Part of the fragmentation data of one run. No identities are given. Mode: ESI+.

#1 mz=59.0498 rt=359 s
HIGH, >50%: [59.049]
MID, 10-50%: [40.493]
LOW, <10%: [40.523 / 43.178]

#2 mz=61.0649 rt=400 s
HIGH, >50%: [43.055]
MID, 10-50%: [40.496 / 41.038 / 47.016 / 44.015]
LOW, <10%: [44.063 / 53.365 / 43.273 / 58.857 / 40.702 / 46.575 / 47.064 / 41.662 / 54.508 / 46.702]

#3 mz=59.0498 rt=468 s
HIGH, >50%: [59.050]
MID, 10-50%: [41.039]
LOW, <10%: [44.013 / 40.494 / 43.018 / 43.041 / 41.069 / 45.522 / 41.116]

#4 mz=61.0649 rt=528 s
HIGH, >50%: [43.054 / 44.056]
MID, 10-50%: [40.497 / 41.041 / 42.492 / 44.016 / 40.525]
LOW, <10%: [42.553 / 44.218]

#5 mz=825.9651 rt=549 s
HIGH, >50%: [825.968]
LOW, <10%: [187.955 / 746.726 / 694.737 / 703.150 / 693.949 / 515.861 / 432.742 / 729.585 / 823.621 / 469.920 / 242.826 / 808.970 / 709.751 / 134.982 / 431.800 / 674.856 / 383.394 / 823.290 / 823.886 / 626.720 / 539.326 / 677.964 / 551.405 / 687.602 / 780.905 / 601.154 / 547.373]

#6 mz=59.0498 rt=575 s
HIGH, >50%: [59.050]
MID, 10-50%: [41.041 / 43.019]
LOW, <10%: [44.050 / 40.493 / 42.033 / 42.046 / 43.548 / 54.984 / 44.083 / 41.088 / 48.777]

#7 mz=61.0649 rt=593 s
HIGH, >50%: [43.055 / 40.493]
MID, 10-50%: [47.015]
LOW, <10%: [41.013 / 47.039 / 40.524 / 40.762 / 44.059 / 46.791]

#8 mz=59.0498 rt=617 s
HIGH, >50%: [59.049]
MID, 10-50%: [40.494]
LOW, <10%: [45.059 / 41.036 / 42.490 / 45.073 / 40.520 / 45.033 / 49.170]

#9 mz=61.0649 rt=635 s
HIGH, >50%: [40.492 / 43.053 / 49.000]
MID, 10-50%: [43.125 / 48.319]
LOW, <10%: [41.594 / 45.197 / 40.820 / 48.336 / 45.459]

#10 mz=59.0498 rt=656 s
HIGH, >50%: [59.050]
LOW, <10%: [41.039 / 41.059]

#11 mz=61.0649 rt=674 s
HIGH, >50%: [43.055]
MID, 10-50%: [40.495 / 41.037]
LOW, <10%: [42.981 / 61.062 / 58.701 / 47.401 / 44.162 / 45.918 / 47.580]

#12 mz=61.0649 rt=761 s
HIGH, >50%: [40.495]
MID, 10-50%: [41.492 / 43.055 / 44.014 / 42.489]
LOW, <10%: [43.079 / 44.037 / 42.505]

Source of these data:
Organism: Fraxinus excelsior
Instrument: 6520 Q-TOF LC/MS (Agilent)
This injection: extract: 80% methanol; material: leaf; genotype: tree genotype F; health: high susceptibility to ash dieback
Title: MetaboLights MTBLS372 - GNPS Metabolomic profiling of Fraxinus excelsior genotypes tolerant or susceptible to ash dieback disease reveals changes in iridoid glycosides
